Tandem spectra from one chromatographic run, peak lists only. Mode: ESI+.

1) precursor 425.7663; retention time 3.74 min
peak_list = [(89.0631,100),(102.0710,18),(103.0419,16),(105.0366,30),(133.0907,69),(144.0828,16),(149.0640,34),(150.0670,16),(152.9978,14),(177.1163,45),(180.9953,20),(207.0620,14),(233.0769,21),(240.1211,18),(251.0872,26),(262.1350,18),(277.1039,22),(403.2231,24)]

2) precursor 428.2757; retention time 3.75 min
peak_list = [(58.0468,8),(73.0316,27),(80.0577,16),(87.0479,9),(89.0631,87),(90.0680,4),(102.0717,36),(111.0762,5),(117.0956,5),(124.0857,23),(133.0899,100),(134.0946,7),(146.0984,8),(177.1184,34),(221.1434,5),(425.2338,12),(425.7408,8),(426.2429,6)]

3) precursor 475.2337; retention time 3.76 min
peak_list = [(130.0692,12),(146.0646,4),(156.0861,3),(159.0969,3),(183.0972,18),(184.0811,50),(185.0848,6),(185.1131,2),(188.0759,10),(211.0906,2),(213.1289,3),(229.1041,100),(230.1072,16),(257.0993,5),(279.1506,3),(297.1635,4),(325.1642,2),(342.1918,3)]

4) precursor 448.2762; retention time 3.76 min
peak_list = [(89.0629,79),(133.0902,100),(144.0819,24),(166.0952,13),(177.1169,52),(196.0919,14),(207.0613,15),(218.1051,16),(221.1452,10),(233.0778,14),(240.1203,17),(251.0875,28),(262.1335,15),(277.1042,22),(284.1475,10),(321.1319,11),(425.2367,29),(425.7358,11)]

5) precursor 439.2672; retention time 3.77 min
peak_list = [(73.0316,9),(80.0583,9),(87.0471,9),(89.0632,87),(90.0668,4),(102.0712,15),(124.0845,11),(131.0741,4),(133.0901,100),(134.0935,5),(144.0817,11),(146.0990,3),(155.1048,5),(166.0939,4),(177.1181,42),(178.1212,4),(221.1437,8),(233.0860,32)]

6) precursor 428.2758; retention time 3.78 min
peak_list = [(58.0468,6),(73.0320,30),(74.0346,3),(80.0584,19),(87.0474,15),(89.0631,100),(90.0669,5),(102.0708,21),(107.0734,5),(111.0764,6),(115.0787,5),(124.0845,16),(133.0900,72),(134.0949,3),(146.0977,6),(155.1047,5),(177.1180,16),(221.1435,2)]

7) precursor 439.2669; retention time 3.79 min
peak_list = [(73.0325,12),(80.0601,5),(87.0476,9),(89.0628,100),(102.0706,12),(124.0847,14),(131.0737,6),(133.0899,91),(134.0922,5),(144.0814,11),(166.0919,4),(177.1178,35),(221.1426,7),(233.0854,33),(384.2621,5),(391.2062,4),(402.2755,7),(420.2839,5)]

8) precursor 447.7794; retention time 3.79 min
peak_list = [(89.0630,76),(102.0707,13),(124.0843,11),(133.0903,100),(144.0818,18),(177.1177,44),(207.0613,10),(218.1067,12),(221.1442,12),(225.1717,9),(233.0779,14),(240.1195,12),(251.0872,22),(262.1334,12),(277.1052,22),(284.1494,9),(321.1306,11),(425.2354,26)]

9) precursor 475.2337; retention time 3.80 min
peak_list = [(130.0691,10),(146.0642,3),(156.0860,3),(159.0960,2),(183.0968,17),(184.0811,48),(185.0844,8),(188.0759,9),(213.1292,4),(229.1040,100),(230.1068,16),(231.1108,2),(257.0994,5),(269.1729,3),(279.1551,3),(472.2730,23),(472.7736,12),(473.2766,5)]

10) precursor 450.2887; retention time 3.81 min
peak_list = [(58.0461,5),(73.0319,20),(80.0573,19),(87.0465,12),(89.0628,100),(90.0659,8),(102.0712,33),(111.0776,6),(124.0848,19),(131.0733,4),(133.0900,100),(146.0984,7),(155.1031,4),(175.1023,3),(177.1174,29),(221.1435,5),(447.2488,11),(447.7517,10)]

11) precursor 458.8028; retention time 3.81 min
peak_list = [(73.0314,8),(80.0581,9),(87.0470,10),(89.0628,92),(102.0713,19),(124.0846,16),(131.0743,5),(133.0898,100),(134.0943,5),(144.0812,9),(146.0985,5),(155.1038,6),(166.0933,4),(175.1034,4),(177.1176,47),(178.1205,4),(221.1453,8),(457.2478,6)]

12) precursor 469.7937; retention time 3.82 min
peak_list = [(89.0630,81),(102.0710,10),(124.0852,7),(133.0900,100),(134.0935,7),(144.0815,23),(166.0959,10),(177.1174,49),(196.0906,7),(207.0597,9),(218.1061,10),(221.1452,12),(240.1191,10),(251.0871,16),(262.1319,10),(277.1031,14),(344.1842,9),(447.2496,16)]

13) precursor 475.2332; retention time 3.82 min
peak_list = [(89.0625,3),(130.0686,4),(133.0895,3),(146.0646,2),(147.0426,2),(156.0848,1),(159.0961,1),(183.0970,8),(184.0807,17),(185.0847,2),(188.0771,3),(213.1313,2),(229.1039,32),(230.1068,4),(257.0984,1),(472.2717,100),(472.7736,64),(473.2751,22)]

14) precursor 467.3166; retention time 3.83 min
peak_list = [(89.0630,85),(102.0707,15),(124.0843,11),(133.0900,100),(144.0817,23),(155.1041,9),(166.0943,8),(177.1172,54),(196.0913,9),(207.0602,8),(218.1047,11),(221.1439,12),(233.0773,10),(240.1195,10),(251.0878,15),(277.1023,15),(344.1837,22),(447.2499,21)]

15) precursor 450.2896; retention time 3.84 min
peak_list = [(58.0469,4),(73.0320,32),(80.0575,19),(87.0477,14),(89.0630,100),(90.0650,4),(102.0711,33),(107.0734,4),(111.0772,7),(124.0852,17),(131.0740,4),(133.0904,88),(134.0947,5),(146.0984,5),(155.1043,4),(177.1171,21),(221.1466,4),(447.2445,3)]

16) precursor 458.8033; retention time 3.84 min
peak_list = [(73.0319,10),(80.0577,14),(87.0466,11),(89.0633,95),(102.0714,21),(116.0753,6),(124.0849,21),(131.0747,6),(133.0903,100),(134.0934,6),(144.0823,7),(155.1044,7),(175.1026,4),(177.1180,41),(184.1392,7),(221.1458,11),(272.0784,4),(391.2043,4)]

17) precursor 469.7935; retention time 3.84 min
peak_list = [(89.0629,79),(102.0710,18),(124.0834,12),(133.0903,100),(144.0816,23),(177.1179,48),(207.0605,9),(218.1050,14),(221.1437,9),(233.0789,9),(240.1179,11),(251.0888,13),(277.1061,12),(343.1766,12),(344.1826,52),(345.1888,9),(447.2513,15),(468.2609,10)]

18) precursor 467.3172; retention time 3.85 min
peak_list = [(87.0476,9),(89.0633,100),(102.0700,18),(103.0423,14),(124.0855,15),(133.0906,97),(144.0814,24),(177.1176,45),(218.1043,12),(221.1447,17),(233.0847,9),(251.0877,10),(285.1676,11),(321.1327,9),(343.1797,15),(344.1830,68),(345.1865,18),(447.2497,22)]

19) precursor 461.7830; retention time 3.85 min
peak_list = [(73.0320,9),(80.0576,15),(87.0474,11),(89.0625,96),(90.0657,11),(102.0711,19),(103.0429,7),(107.0712,7),(124.0852,8),(133.0898,100),(144.0807,9),(149.0652,8),(155.1018,7),(177.1174,42),(221.1470,10),(233.0838,13),(249.1525,7),(277.1000,7)]

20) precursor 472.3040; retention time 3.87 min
peak_list = [(73.0321,22),(80.0583,20),(87.0469,9),(89.0629,90),(90.0661,5),(102.0710,35),(111.0767,8),(124.0844,29),(131.0736,4),(133.0901,100),(134.0930,6),(146.0979,7),(155.1042,7),(177.1176,32),(214.1479,3),(221.1461,5),(229.1034,5),(469.2672,6)]

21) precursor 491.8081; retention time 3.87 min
peak_list = [(87.0477,6),(89.0632,74),(102.0711,9),(124.0843,9),(133.0903,100),(134.0934,9),(144.0818,24),(155.1044,7),(166.0962,11),(177.1177,48),(196.0910,6),(218.1056,8),(221.1453,12),(240.1208,9),(251.0867,11),(277.1035,10),(469.2640,11),(469.7670,8)]

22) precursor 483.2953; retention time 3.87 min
peak_list = [(73.0315,8),(80.0579,10),(87.0475,8),(89.0631,82),(90.0673,4),(102.0710,15),(111.0765,4),(124.0849,16),(131.0738,5),(133.0902,100),(134.0933,9),(144.0820,15),(146.0991,6),(155.1043,8),(166.0939,6),(177.1178,44),(178.1203,3),(221.1445,9)]

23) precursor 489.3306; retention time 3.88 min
peak_list = [(89.0631,71),(102.0711,15),(124.0847,13),(133.0900,100),(134.0942,7),(144.0827,20),(146.0970,6),(155.1049,7),(166.0954,7),(177.1180,52),(207.0618,6),(218.1063,8),(221.1456,13),(240.1178,8),(251.0874,8),(262.1331,6),(277.1046,11),(469.2632,14)]

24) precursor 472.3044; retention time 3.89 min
peak_list = [(73.0323,23),(80.0592,14),(87.0469,12),(89.0635,98),(102.0712,37),(111.0778,7),(124.0845,17),(133.0902,100),(134.0943,8),(177.1176,20),(178.1203,6),(183.0992,6),(214.1523,7),(229.1045,14),(233.0815,6),(344.1765,10),(345.1877,32),(469.2594,7)]

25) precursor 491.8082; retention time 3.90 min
peak_list = [(73.0320,10),(80.0589,9),(87.0474,7),(89.0628,89),(102.0708,26),(111.0769,5),(124.0849,22),(133.0901,100),(134.0945,6),(144.0822,11),(146.0988,8),(155.1045,9),(166.0962,5),(177.1181,42),(221.1443,8),(251.0876,6),(277.1023,4),(475.1883,6)]

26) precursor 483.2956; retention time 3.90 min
peak_list = [(73.0316,7),(80.0575,7),(87.0479,14),(89.0634,100),(102.0717,8),(124.0857,11),(131.0749,8),(133.0901,88),(134.0934,10),(144.0827,14),(146.0980,6),(155.1062,5),(156.0830,7),(177.1183,38),(221.1469,6),(229.1014,5),(283.1846,5),(438.3128,6)]

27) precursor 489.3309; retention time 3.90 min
peak_list = [(73.0318,21),(80.0580,8),(87.0467,10),(89.0631,77),(102.0711,24),(103.0434,11),(111.0784,8),(124.0847,22),(131.0768,6),(133.0903,100),(144.0816,13),(146.0966,7),(166.0953,8),(177.1173,39),(241.1447,10),(245.0984,6),(277.1055,7),(475.1868,18)]

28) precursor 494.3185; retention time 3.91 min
peak_list = [(73.0320,17),(80.0584,17),(87.0475,14),(89.0632,100),(90.0672,4),(102.0714,34),(111.0771,5),(124.0850,21),(131.0749,4),(133.0902,88),(134.0934,7),(146.0982,9),(155.1053,7),(177.1175,27),(221.1452,4),(241.1392,4),(475.1857,4),(491.2788,5)]

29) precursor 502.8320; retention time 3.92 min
peak_list = [(73.0312,5),(80.0578,10),(87.0480,11),(89.0631,82),(90.0661,4),(102.0713,20),(124.0850,13),(131.0748,5),(133.0903,100),(134.0936,7),(144.0826,14),(146.0997,9),(155.1047,9),(166.0959,6),(175.1025,4),(177.1181,44),(221.1444,9),(501.2804,4)]

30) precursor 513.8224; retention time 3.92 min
peak_list = [(80.0580,7),(87.0475,7),(89.0631,76),(102.0712,10),(124.0854,10),(133.0902,100),(134.0937,7),(144.0817,27),(146.0985,6),(155.1045,6),(166.0955,15),(177.1178,51),(221.1466,14),(240.1208,5),(251.0888,8),(262.1338,5),(277.1057,7),(491.2798,8)]

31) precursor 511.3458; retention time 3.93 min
peak_list = [(80.0586,6),(87.0472,6),(89.0632,72),(102.0714,13),(124.0848,10),(131.0753,6),(133.0900,100),(144.0820,23),(155.1043,9),(166.0963,14),(175.1033,5),(177.1172,56),(196.0932,5),(221.1445,13),(240.1184,6),(251.0875,7),(277.1045,7),(491.2809,6)]

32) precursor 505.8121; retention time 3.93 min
peak_list = [(73.0325,11),(80.0588,7),(87.0471,11),(89.0630,92),(90.0664,5),(102.0715,21),(117.0945,4),(124.0860,16),(131.0735,4),(133.0903,100),(134.0923,10),(144.0820,18),(155.1062,5),(166.0944,6),(177.1181,45),(178.1205,4),(221.1454,9),(504.2589,4)]

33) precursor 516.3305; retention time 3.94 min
peak_list = [(73.0318,14),(80.0581,12),(87.0471,11),(89.0634,79),(102.0714,21),(124.0845,21),(133.0905,100),(134.0943,7),(135.1211,8),(144.0814,7),(146.0989,8),(177.1176,35),(193.1645,7),(211.1769,9),(221.1454,7),(513.2907,24),(513.7954,20),(514.2984,8)]

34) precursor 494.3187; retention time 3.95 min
peak_list = [(73.0325,22),(80.0573,19),(87.0490,9),(89.0633,93),(102.0710,28),(124.0843,15),(133.0902,100),(134.0917,10),(146.1018,9),(155.1064,13),(177.1177,17),(193.1750,15),(207.0591,9),(277.1099,9),(393.2219,9),(397.3364,13),(471.9249,8),(491.2766,11)]

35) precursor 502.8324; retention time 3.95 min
peak_list = [(73.0315,12),(80.0590,17),(87.0479,13),(89.0633,84),(102.0713,22),(124.0841,11),(133.0908,100),(134.0940,9),(146.0986,8),(177.1181,37),(207.0608,8),(221.1470,8),(277.1021,9),(305.1644,7),(393.2223,8),(437.2482,9),(481.2832,11),(501.2755,29)]

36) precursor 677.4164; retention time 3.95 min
peak_list = [(87.0470,13),(89.0633,61),(111.0470,10),(113.0641,6),(131.0753,7),(133.0904,100),(155.0759,12),(177.1183,33),(195.1282,7),(239.1567,7),(243.1304,6),(287.1577,8),(337.1166,21),(365.1487,50),(481.2790,8),(674.3812,28),(674.8820,21),(675.3787,8)]

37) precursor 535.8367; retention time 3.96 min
peak_list = [(87.0480,7),(89.0633,67),(90.0663,4),(102.0714,10),(124.0847,11),(133.0902,100),(134.0940,9),(144.0821,28),(146.0989,5),(155.1044,8),(166.0959,17),(175.1030,4),(177.1178,52),(178.1217,5),(188.1096,7),(221.1460,14),(283.1838,4),(513.2950,5)]

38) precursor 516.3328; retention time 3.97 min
peak_list = [(73.0316,22),(80.0580,21),(87.0476,14),(89.0634,100),(90.0657,5),(102.0715,36),(107.0732,5),(111.0780,7),(113.0637,4),(124.0851,21),(131.0744,4),(133.0907,97),(134.0935,5),(146.0999,9),(155.1042,11),(177.1186,30),(221.1481,5),(482.3050,6)]

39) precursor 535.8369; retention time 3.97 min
peak_list = [(80.0582,6),(87.0478,8),(89.0633,74),(102.0716,14),(124.0852,14),(131.0747,5),(133.0907,100),(134.0938,6),(144.0816,20),(146.0996,5),(155.1046,10),(166.0954,15),(177.1178,64),(188.1093,8),(221.1453,13),(240.1195,5),(251.0899,5),(277.1044,5)]

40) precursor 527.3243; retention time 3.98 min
peak_list = [(73.0312,6),(80.0579,10),(87.0473,10),(89.0634,87),(90.0657,5),(102.0715,17),(107.0722,5),(124.0853,15),(131.0749,8),(133.0902,100),(134.0936,10),(144.0820,12),(146.1001,9),(166.0974,5),(177.1176,41),(178.1216,4),(188.1106,4),(221.1467,11)]

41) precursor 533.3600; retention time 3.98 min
peak_list = [(73.0320,7),(80.0576,9),(87.0482,8),(89.0633,63),(102.0717,11),(103.0438,5),(124.0853,16),(133.0905,100),(144.0824,18),(146.0996,6),(155.1058,10),(166.0959,8),(175.1044,5),(177.1181,42),(178.1213,5),(193.1278,6),(196.0922,4),(221.1450,8)]

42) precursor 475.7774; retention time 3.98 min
peak_list = [(73.0319,9),(80.0589,9),(87.0484,7),(89.0635,30),(99.0481,18),(101.0262,9),(102.0719,13),(124.0857,10),(133.0907,49),(144.0820,6),(145.0547,100),(146.0582,8),(146.0991,6),(174.0786,6),(177.1179,20),(233.0795,6),(299.1503,10),(437.2545,6)]

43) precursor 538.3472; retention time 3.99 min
peak_list = [(73.0318,14),(80.0579,14),(87.0477,15),(89.0633,87),(90.0669,4),(102.0714,32),(111.0770,6),(117.0946,4),(124.0854,23),(131.0748,4),(133.0906,100),(134.0940,5),(146.0992,8),(155.1052,10),(177.1178,32),(221.1476,5),(535.3087,7),(535.8065,4)]

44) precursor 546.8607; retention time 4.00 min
peak_list = [(80.0579,8),(87.0478,10),(89.0632,62),(102.0712,13),(124.0853,15),(131.0744,5),(133.0905,100),(134.0933,6),(144.0817,10),(146.0995,7),(155.1053,10),(166.0964,6),(177.1183,40),(178.1206,5),(221.1465,11),(233.0850,5),(337.1165,37),(338.1194,6)]

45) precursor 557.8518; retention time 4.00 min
peak_list = [(80.0579,5),(87.0480,6),(89.0633,65),(102.0715,12),(124.0851,12),(131.0748,6),(133.0907,100),(134.0943,6),(144.0822,32),(146.0991,5),(155.1057,7),(166.0957,21),(175.1017,5),(177.1183,57),(178.1221,6),(188.1099,10),(210.1250,5),(221.1460,16)]

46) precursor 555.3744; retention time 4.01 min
peak_list = [(80.0581,5),(87.0477,7),(89.0632,66),(102.0711,9),(124.0859,15),(131.0753,7),(133.0905,100),(134.0940,7),(144.0823,32),(146.0993,6),(155.1051,7),(166.0962,16),(175.1038,4),(177.1181,58),(188.1092,8),(221.1454,13),(277.1058,4),(283.1839,5)]

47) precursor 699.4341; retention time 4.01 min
peak_list = [(85.0320,14),(87.0474,18),(89.0636,58),(127.0437,23),(133.0904,100),(145.0546,38),(147.1211,15),(155.0762,12),(177.1179,31),(193.1284,49),(199.1021,8),(211.1395,37),(229.1511,19),(243.1314,9),(287.1591,8),(373.1978,22),(696.3953,15),(696.9004,10)]

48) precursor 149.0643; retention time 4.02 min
peak_list = [(77.0419,22),(95.0523,37),(99.0080,4),(105.0381,100),(106.0407,10),(149.0645,22)]

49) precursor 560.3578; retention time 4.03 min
peak_list = [(73.0319,12),(80.0582,12),(87.0475,8),(89.0630,70),(102.0711,27),(111.0771,5),(124.0849,23),(131.0746,5),(133.0901,100),(134.0927,6),(144.0814,4),(146.0989,11),(155.1042,11),(177.1174,33),(221.1454,5),(557.3188,10),(557.8217,7),(558.3224,4)]

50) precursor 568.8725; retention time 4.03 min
peak_list = [(80.0588,5),(87.0475,10),(89.0630,67),(102.0711,17),(124.0851,13),(131.0734,5),(133.0900,100),(134.0940,7),(144.0815,10),(146.0983,7),(155.1041,10),(166.0952,5),(175.1018,4),(177.1175,46),(178.1213,4),(199.1309,4),(221.1452,9),(567.3198,4)]

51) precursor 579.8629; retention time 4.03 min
peak_list = [(80.0570,5),(87.0474,7),(89.0630,58),(102.0713,8),(124.0851,10),(131.0744,6),(133.0900,100),(134.0940,7),(144.0817,28),(146.0980,5),(155.1040,7),(166.0958,19),(175.1017,4),(177.1176,53),(178.1203,6),(188.1094,10),(221.1447,15),(265.1723,4)]

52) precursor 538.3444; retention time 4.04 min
peak_list = [(73.0316,12),(87.0458,9),(89.0630,73),(102.0706,16),(124.0826,16),(133.0905,100),(137.0650,10),(142.9440,14),(145.0540,38),(147.1205,11),(177.1168,23),(193.1288,13),(349.1902,12),(393.2203,19),(431.8675,13),(437.2469,20),(481.2762,22),(525.3044,19)]

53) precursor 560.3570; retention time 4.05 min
peak_list = [(73.0319,15),(80.0579,15),(87.0475,13),(89.0625,82),(90.0662,3),(102.0710,37),(107.0738,5),(111.0763,6),(115.0774,4),(117.0937,4),(124.0844,26),(131.0735,5),(133.0897,100),(134.0924,8),(146.0982,10),(155.1035,11),(175.1011,3),(177.1166,29)]

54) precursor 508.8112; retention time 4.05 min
peak_list = [(73.0317,6),(80.0574,6),(87.0468,11),(89.0627,37),(99.0470,14),(101.0264,8),(102.0712,9),(111.0471,5),(124.0834,10),(131.0726,4),(133.0898,56),(134.0932,5),(145.0534,100),(146.0579,7),(177.1169,22),(189.0800,6),(221.1431,5),(233.1078,6)]

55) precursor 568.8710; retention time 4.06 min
peak_list = [(73.0321,5),(80.0576,8),(87.0466,13),(89.0630,72),(102.0712,13),(117.0949,5),(124.0837,14),(131.0740,6),(133.0892,100),(144.0811,9),(146.0968,7),(155.1033,10),(166.0941,6),(177.1168,42),(221.1444,9),(469.1687,10),(487.1813,20),(567.3217,6)]

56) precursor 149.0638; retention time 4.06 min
peak_list = [(77.0415,27),(95.0515,33),(96.0558,4),(105.0394,100),(106.0416,8),(149.0627,11)]

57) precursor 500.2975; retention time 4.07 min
peak_list = [(73.0318,13),(80.0574,17),(87.0465,12),(89.0626,55),(90.0661,5),(99.0475,17),(101.0244,5),(102.0704,27),(124.0850,21),(133.0896,57),(142.9432,6),(145.0536,100),(146.0575,10),(146.0991,10),(155.1042,7),(177.1170,19),(377.2162,14),(481.2733,5)]

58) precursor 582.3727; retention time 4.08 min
peak_list = [(73.0316,12),(80.0581,12),(87.0474,14),(89.0628,81),(90.0660,3),(102.0713,31),(111.0764,5),(117.0945,4),(124.0845,31),(133.0898,100),(134.0938,7),(146.0983,14),(155.1043,10),(175.1012,3),(177.1177,34),(221.1444,4),(469.1706,4),(487.1838,7)]

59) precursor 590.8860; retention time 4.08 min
peak_list = [(80.0581,6),(87.0471,8),(89.0629,66),(102.0712,15),(124.0849,16),(131.0742,4),(133.0900,100),(134.0939,6),(144.0817,12),(146.0977,5),(155.1042,12),(166.0954,6),(175.1013,5),(177.1174,41),(178.1202,3),(221.1445,15),(283.1826,4),(387.1743,4)]

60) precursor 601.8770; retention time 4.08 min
peak_list = [(80.0582,4),(87.0473,8),(89.0632,59),(90.0671,4),(102.0714,12),(124.0845,12),(131.0744,7),(133.0899,100),(134.0932,6),(144.0815,27),(146.0975,8),(155.1036,9),(166.0951,15),(175.1012,5),(177.1174,48),(188.1095,7),(210.1230,4),(221.1445,12)]

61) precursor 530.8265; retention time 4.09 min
peak_list = [(80.0577,5),(87.0473,6),(89.0628,35),(99.0474,13),(101.0263,7),(102.0716,9),(124.0853,7),(133.0898,51),(145.0538,100),(146.0572,6),(177.1172,24),(189.0819,5),(233.1076,7),(437.2487,5),(469.1731,5),(481.2784,5),(487.1823,8),(525.3024,6)]

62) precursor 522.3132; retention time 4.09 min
peak_list = [(73.0318,11),(80.0575,14),(87.0472,12),(89.0629,61),(99.0472,15),(101.0266,6),(102.0706,25),(111.0486,7),(124.0848,23),(133.0899,85),(145.0539,100),(146.0580,7),(146.0988,8),(155.1036,8),(164.1116,8),(177.1170,22),(435.2626,12),(436.2664,8)]

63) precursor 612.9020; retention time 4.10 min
peak_list = [(73.0318,3),(80.0578,6),(87.0476,10),(89.0629,68),(102.0717,12),(124.0849,15),(131.0742,6),(133.0905,100),(134.0936,5),(144.0822,13),(146.0988,8),(155.1047,12),(166.0962,5),(175.1010,5),(177.1177,43),(188.1090,4),(199.1314,3),(221.1454,11)]

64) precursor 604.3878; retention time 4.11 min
peak_list = [(73.0313,9),(80.0581,11),(87.0480,10),(89.0632,76),(102.0719,26),(111.0783,5),(117.0945,5),(124.0848,22),(131.0745,5),(133.0903,100),(134.0938,7),(144.0827,4),(146.0996,10),(155.1054,12),(175.1022,4),(177.1175,35),(221.1455,6),(601.3512,5)]

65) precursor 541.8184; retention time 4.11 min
peak_list = [(73.0320,6),(80.0586,9),(87.0471,10),(89.0631,63),(99.0474,13),(102.0714,14),(124.0857,18),(133.0905,87),(144.0827,7),(145.0545,100),(146.0583,6),(146.0983,7),(155.1046,8),(177.1182,30),(221.1452,7),(437.2516,6),(481.2796,10),(525.3082,9)]

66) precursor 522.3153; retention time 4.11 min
peak_list = [(84.0862,24),(87.0471,15),(89.0628,72),(99.0479,19),(102.0710,18),(124.0849,29),(133.0905,100),(145.0545,99),(164.1130,35),(176.1129,34),(177.1180,26),(181.1418,17),(391.2737,20),(435.2643,65),(436.2680,30),(465.2728,22),(466.2792,14),(520.3464,90)]

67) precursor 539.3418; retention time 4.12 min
peak_list = [(73.0321,10),(80.0582,10),(87.0479,17),(89.0632,90),(99.0476,16),(102.0713,15),(111.0478,7),(113.0634,7),(124.0855,14),(131.0727,6),(133.0901,100),(137.0639,8),(145.0544,69),(146.0986,7),(155.0760,9),(155.1043,7),(177.1180,37),(221.1461,6)]

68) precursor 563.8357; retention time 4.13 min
peak_list = [(89.0635,41),(99.0481,9),(101.0277,5),(102.0720,6),(124.0850,7),(133.0909,54),(144.0824,15),(145.0550,100),(146.0584,8),(166.0969,7),(174.0794,6),(177.1189,29),(188.1106,5),(189.0825,5),(221.1469,8),(233.1106,7),(277.1380,5),(525.3130,5)]

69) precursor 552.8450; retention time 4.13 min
peak_list = [(87.0480,7),(89.0635,49),(99.0480,11),(101.0274,5),(102.0720,10),(124.0857,11),(131.0755,5),(133.0909,69),(145.0551,100),(146.0586,9),(146.0992,7),(155.1053,5),(177.1188,25),(189.0842,7),(213.1318,9),(221.1467,8),(225.0757,6),(233.1093,6)]

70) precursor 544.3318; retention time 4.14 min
peak_list = [(73.0330,11),(80.0588,17),(87.0483,14),(89.0636,58),(99.0479,17),(102.0720,28),(124.0854,21),(133.0909,85),(145.0552,100),(146.0586,7),(146.0995,12),(155.1058,8),(177.1191,24),(233.0866,12),(337.1176,58),(338.1223,10),(481.2824,7),(525.3081,8)]

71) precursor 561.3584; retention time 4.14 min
peak_list = [(87.0471,7),(89.0638,41),(99.0483,9),(102.0721,7),(124.0863,7),(133.0909,67),(144.0826,14),(145.0551,100),(146.0585,6),(166.0977,9),(177.1186,30),(221.1456,8),(233.1099,9),(337.1172,20),(349.1960,7),(437.2523,9),(481.2783,12),(525.3096,11)]

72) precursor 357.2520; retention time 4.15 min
peak_list = [(81.0738,5),(84.0845,100),(105.0381,17),(105.0738,9),(119.0891,5),(129.1074,65),(130.0914,68),(133.1060,8),(141.0597,6),(147.1202,59),(163.0822,22),(175.1187,6),(193.1299,10),(276.2092,6),(303.2198,5),(321.2289,37),(322.2351,5),(357.2525,20)]

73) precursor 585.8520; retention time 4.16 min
peak_list = [(87.0483,6),(89.0639,40),(99.0485,9),(102.0725,6),(124.0861,7),(133.0915,61),(144.0828,17),(145.0556,100),(146.0596,7),(155.1059,5),(166.0977,10),(177.1195,30),(188.1112,6),(189.0833,6),(221.1482,9),(233.1114,8),(277.1395,4),(343.1793,20)]

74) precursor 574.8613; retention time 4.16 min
peak_list = [(87.0487,7),(89.0642,42),(99.0489,11),(101.0280,5),(102.0722,10),(124.0859,10),(133.0916,65),(144.0831,7),(145.0558,100),(146.0590,6),(155.1065,6),(177.1194,31),(189.0840,7),(221.1478,7),(233.1123,9),(365.1523,8),(481.2836,7),(525.3115,8)]

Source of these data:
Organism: Homo sapiens
Instrument: maXis
Preparation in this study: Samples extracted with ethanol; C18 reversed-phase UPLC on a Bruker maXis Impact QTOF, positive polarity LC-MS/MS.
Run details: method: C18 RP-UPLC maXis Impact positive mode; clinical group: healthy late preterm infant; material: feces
